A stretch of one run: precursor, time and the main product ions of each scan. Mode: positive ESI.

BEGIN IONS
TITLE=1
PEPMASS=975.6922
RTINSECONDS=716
175.1310 64
438.2871 95
525.3524 100
554.3719 100
583.3944 77
612.9120 78
641.4306 69
641.9356 77
670.4499 68
699.9713 72
END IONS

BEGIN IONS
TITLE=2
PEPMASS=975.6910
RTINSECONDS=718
186.1253 52
438.2868 60
467.3083 76
496.3311 64
525.3521 100
554.3745 86
554.8743 55
583.3934 53
641.4334 75
728.5060 50
END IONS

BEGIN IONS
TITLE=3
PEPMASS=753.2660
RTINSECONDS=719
186.1241 9
409.2705 10
438.2884 8
525.3452 8
583.3932 10
699.9873 9
738.7618 8
739.0084 8
739.2605 10
753.2656 100
END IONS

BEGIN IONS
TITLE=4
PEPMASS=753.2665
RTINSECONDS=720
467.3025 7
473.9797 7
496.3257 7
583.3956 8
612.4047 8
641.4315 7
699.4678 7
738.7478 9
739.2496 7
753.2689 100
END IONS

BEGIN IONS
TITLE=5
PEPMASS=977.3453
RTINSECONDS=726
467.3080 6
496.3317 6
496.8295 5
525.8539 5
554.3708 6
583.3879 10
583.8973 5
612.4088 4
670.4519 4
977.3458 100
END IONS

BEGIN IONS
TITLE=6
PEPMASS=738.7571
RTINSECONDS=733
409.2707 6
438.2863 4
467.3126 4
496.3295 5
525.3583 5
554.3674 5
554.8741 4
583.3952 5
670.9527 5
738.7570 100
END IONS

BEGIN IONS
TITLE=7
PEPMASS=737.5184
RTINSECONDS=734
380.2474 61
409.2624 79
438.2878 71
496.3257 71
525.3546 53
554.3656 100
554.8728 57
583.3901 77
612.4087 55
612.9088 66
END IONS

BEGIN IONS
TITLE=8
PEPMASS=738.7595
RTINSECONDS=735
409.2700 7
435.2882 6
467.3086 8
467.8109 5
525.3498 7
554.3756 10
583.3893 5
612.4145 7
670.4496 5
738.7569 100
END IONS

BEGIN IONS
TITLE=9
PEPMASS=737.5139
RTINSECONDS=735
117.0937 54
409.2717 69
438.2890 62
467.3087 100
525.3484 53
554.3706 56
612.4137 82
641.4373 60
699.4682 55
735.4459 52
END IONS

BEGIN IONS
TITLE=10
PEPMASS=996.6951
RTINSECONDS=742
233.1705 6
496.8272 6
554.8734 7
583.3972 8
612.4150 7
670.4549 6
699.9722 6
729.0074 9
795.5477 7
996.6931 100
END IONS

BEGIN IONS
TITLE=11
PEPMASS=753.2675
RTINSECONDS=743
409.2675 6
438.2920 6
496.3306 5
525.3576 5
554.3683 5
612.4128 5
687.5549 16
688.5580 6
738.7552 5
753.2655 100
END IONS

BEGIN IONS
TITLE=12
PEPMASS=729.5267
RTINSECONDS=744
383.3193 9
573.4809 6
661.4399 7
661.5361 100
662.5438 43
663.5445 8
685.4353 15
686.4464 14
726.4899 5
727.4785 6
END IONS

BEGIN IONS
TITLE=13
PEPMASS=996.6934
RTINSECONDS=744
99.0815 8
186.1260 6
467.3082 8
467.8086 7
496.3300 11
525.3546 8
612.9149 6
641.4348 7
699.4708 7
996.6924 100
END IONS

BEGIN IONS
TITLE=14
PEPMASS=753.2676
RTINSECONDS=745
438.2891 4
467.3108 4
496.3257 5
525.3458 7
554.3688 4
612.4131 4
687.5544 18
688.5593 7
739.2625 5
753.2684 100
END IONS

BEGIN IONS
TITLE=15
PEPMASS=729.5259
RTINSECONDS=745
383.3177 7
574.3807 5
661.5410 100
662.5410 48
663.5364 14
685.4406 14
686.4435 10
725.8160 8
726.4966 5
727.9657 6
END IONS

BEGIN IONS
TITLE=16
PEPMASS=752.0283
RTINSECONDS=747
409.2635 23
467.3101 27
496.3305 32
512.6807 22
525.3485 22
554.3700 35
583.3922 26
670.9557 20
687.5526 100
688.5604 40
END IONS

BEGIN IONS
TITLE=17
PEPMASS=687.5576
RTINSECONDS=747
383.3125 10
384.3144 5
409.3307 8
431.3215 5
432.3160 3
577.5176 3
578.5249 3
599.5027 5
685.4401 17
687.5557 100
END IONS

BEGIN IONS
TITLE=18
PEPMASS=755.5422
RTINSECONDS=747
467.3119 4
554.3717 4
583.3871 4
687.5542 28
688.5563 17
753.0165 61
753.2663 95
753.5187 100
753.7687 50
754.0194 34
END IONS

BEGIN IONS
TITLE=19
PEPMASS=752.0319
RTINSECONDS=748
409.2647 26
438.2880 18
467.3143 19
496.3329 21
525.3516 21
583.3939 33
612.4166 20
641.4310 23
687.5516 100
688.5596 46
END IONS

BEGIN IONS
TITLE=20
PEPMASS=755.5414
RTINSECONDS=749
525.3492 5
687.5530 29
688.5570 14
738.7463 4
739.0101 5
753.0167 59
753.2661 100
753.5169 88
753.7690 55
754.0225 28
END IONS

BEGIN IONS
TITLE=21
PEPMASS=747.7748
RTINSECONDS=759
435.2864 55
438.2878 65
467.3163 76
496.3291 68
525.3497 95
583.3882 77
744.1573 58
744.4914 100
744.8280 74
745.1662 52
END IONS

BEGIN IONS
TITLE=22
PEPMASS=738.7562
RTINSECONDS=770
108.0854 5
157.1125 6
409.7697 6
467.3175 8
525.3558 6
554.3828 5
612.4147 5
699.4841 7
735.4474 10
738.7543 100
END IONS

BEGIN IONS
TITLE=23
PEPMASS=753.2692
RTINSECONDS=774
415.9386 5
438.2908 4
467.3078 4
496.3296 6
525.3547 4
554.3801 4
583.3996 5
641.4343 4
670.4574 6
753.2682 100
END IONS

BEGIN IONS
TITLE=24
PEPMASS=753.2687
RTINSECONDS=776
409.2646 5
438.2849 4
467.3091 5
525.3546 5
554.3705 4
583.3936 5
612.4169 5
641.4358 6
641.9326 4
753.2674 100
END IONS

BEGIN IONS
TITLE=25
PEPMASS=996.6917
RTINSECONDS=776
467.3116 7
496.3300 5
525.3467 7
554.3687 5
583.3931 6
583.9017 5
612.4150 10
641.4350 6
699.4783 6
996.6945 100
END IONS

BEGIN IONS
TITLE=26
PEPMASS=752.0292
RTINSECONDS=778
435.2865 76
438.2868 93
496.3333 82
525.3461 82
525.8516 98
554.3740 77
612.4118 81
612.9173 78
641.4332 78
670.4587 100
END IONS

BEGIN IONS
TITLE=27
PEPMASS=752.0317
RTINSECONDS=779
380.2464 78
438.2876 73
467.3070 100
496.3307 77
525.3503 76
554.3727 70
583.4001 90
612.4141 72
641.4316 74
670.4592 69
END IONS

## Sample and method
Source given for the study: food metagenome
Mass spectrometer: maXis
Study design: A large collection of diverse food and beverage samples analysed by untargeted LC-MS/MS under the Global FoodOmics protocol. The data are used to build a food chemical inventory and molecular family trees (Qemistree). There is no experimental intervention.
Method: dilution 1x
Material: Newtons Folly cider
Study: GFOP - subsets - Qemistree
